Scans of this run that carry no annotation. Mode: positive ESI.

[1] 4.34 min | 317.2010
93.0403:7.4,
107.0566:6.5,
119.0597:8.2,
121.0755:18.7,
131.0613:9.6,
133.0776:9.0,
135.0555:7.3,
145.0784:5.8,
147.0560:8.2,
147.0938:10.4,
149.0734:100.0,
150.0786:7.9,
159.0952:7.9,
163.0898:11.3,
171.0945:6.4,
189.1098:6.8,
197.1154:8.4,
201.1120:6.2,
201.1456:6.8,
211.1295:7.3,
253.1818:6.0,
271.1912:7.6

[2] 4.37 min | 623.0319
269.9239:4.1,
289.9315:5.4,
291.9263:4.0,
329.9479:3.7,
331.9457:9.7,
351.9513:6.6,
353.9471:3.8,
373.9565:4.6,
393.9649:17.5,
395.9613:3.7,
413.9715:11.6,
415.9665:9.7,
455.9829:16.6,
457.9786:4.7,
475.9893:17.5,
477.9854:31.4,
478.9813:3.7,
540.0043:91.4,
541.0073:10.0,
558.0161:28.0,
623.0318:100.0

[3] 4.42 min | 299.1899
81.0386:5.5,
93.0402:6.4,
105.0435:7.3,
130.0520:4.8,
131.0599:14.5,
133.0772:6.5,
143.0626:7.6,
145.0782:100.0,
146.0820:10.0,
147.0943:6.2,
155.0647:4.2,
157.0794:7.3,
169.0798:11.2,
171.0957:5.2,
181.0805:3.9,
183.0976:5.3,
185.1136:4.1,
195.1013:4.5,
197.1140:17.7,
253.1829:4.4,
284.1653:8.1,
299.1901:34.1

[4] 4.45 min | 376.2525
125.0449:3.4,
126.0309:3.7,
208.1280:5.6,
209.1117:19.1,
210.0970:2.7,
210.1124:2.8,
218.1130:7.0,
219.0995:3.5,
274.1784:2.2,
275.1626:10.7,
276.1689:1.2,
292.1904:29.1,
293.1763:16.4,
294.1776:3.1,
302.1750:34.6,
303.1773:4.5,
304.1781:1.3,
343.2139:1.3,
348.2525:0.7,
358.2370:1.7,
359.2468:0.9,
376.2521:100.0

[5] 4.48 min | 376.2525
95.0577:1.5,
105.0079:1.3,
105.0425:1.5,
125.0445:4.7,
126.0294:3.0,
208.1272:6.5,
209.1105:20.9,
218.1115:9.9,
219.1020:2.1,
274.1782:2.7,
275.1641:13.3,
292.1895:39.7,
293.1756:15.6,
294.1758:2.1,
295.1771:1.7,
302.1758:34.0,
303.1761:5.5,
358.2405:2.9,
376.2518:100.0

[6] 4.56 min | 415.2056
91.0238:3.4,
107.0582:9.4,
117.0425:2.2,
119.0594:100.0,
120.0625:11.4,
133.0403:3.7,
135.0557:15.4

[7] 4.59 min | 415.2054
91.0257:4.7,
107.0582:8.9,
119.0595:100.0,
120.0632:10.8,
133.0406:2.2,
133.0758:2.5,
135.0570:16.6

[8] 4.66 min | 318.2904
60.0110:7.0,
81.0384:15.5,
86.0292:6.1,
95.0563:10.9,
109.0732:11.1,
121.0741:14.5,
133.0789:8.8,
143.0625:7.9,
147.0941:12.8,
157.0785:8.1,
197.1146:6.5,
252.2543:16.4,
254.2686:11.2,
264.2559:30.2,
265.2450:8.8,
270.2641:33.8,
271.2720:7.8,
282.2670:100.0,
283.2700:15.2,
300.2764:39.5,
301.2808:5.6,
318.2892:10.2

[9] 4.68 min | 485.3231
105.0410:10.7,
107.0585:14.1,
133.0770:13.8,
145.0784:12.0,
161.1110:10.5,
171.0967:10.2,
173.1127:13.0,
175.1278:15.1,
187.1308:16.9,
189.1454:14.2,
203.1252:9.6,
205.1402:12.4,
215.1263:11.1,
217.1431:9.5,
233.1402:10.8,
439.3133:14.1,
441.3352:10.4,
451.3126:10.4,
467.3130:29.2,
469.3267:11.4,
483.3089:21.0,
485.3220:100.0

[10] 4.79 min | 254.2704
83.0547:10.0,
95.0569:3.2,
131.0634:4.7,
143.0597:4.7,
155.0634:12.4,
156.0691:4.2,
165.0709:3.0,
167.0633:4.4,
173.1102:3.8,
183.0941:3.5,
185.1105:3.6,
195.0955:7.0,
197.1165:3.0,
211.1333:7.0,
254.2702:100.0

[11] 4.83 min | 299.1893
117.0440:24.6,
129.0459:25.2,
131.0618:30.1,
133.0770:44.1,
141.0453:21.3,
143.0634:19.0,
155.0638:100.0,
156.0663:21.1,
159.0951:41.2,
169.0814:48.9,
171.0971:16.6,
173.1128:24.6,
183.0976:30.2,
185.1125:14.7,
187.0562:29.2,
197.1143:59.1,
211.1317:60.7,
229.1067:72.3,
230.1077:14.0,
243.1218:13.1,
253.1812:92.8,
254.1858:12.7

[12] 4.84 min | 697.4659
109.0745:5.3,
125.0715:3.3,
139.0164:3.8,
155.0879:4.2,
184.0554:6.7,
321.1780:4.2,
333.2142:3.5,
337.2203:5.2,
347.2214:5.9,
349.2292:3.7,
363.2086:3.7,
365.2214:3.4,
367.1635:4.3,
379.2379:9.0,
381.2541:100.0,
382.2592:27.4,
387.1498:3.7,
437.1865:4.1,
461.2524:3.2,
681.3895:3.5,
695.3541:8.0,
695.4482:10.6

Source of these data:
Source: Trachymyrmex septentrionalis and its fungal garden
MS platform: impact HD
Material: fungus garden
Extract: dichloromethane:methanol 2:1
Latitude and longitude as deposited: 34.59 N, 78.45 W
Data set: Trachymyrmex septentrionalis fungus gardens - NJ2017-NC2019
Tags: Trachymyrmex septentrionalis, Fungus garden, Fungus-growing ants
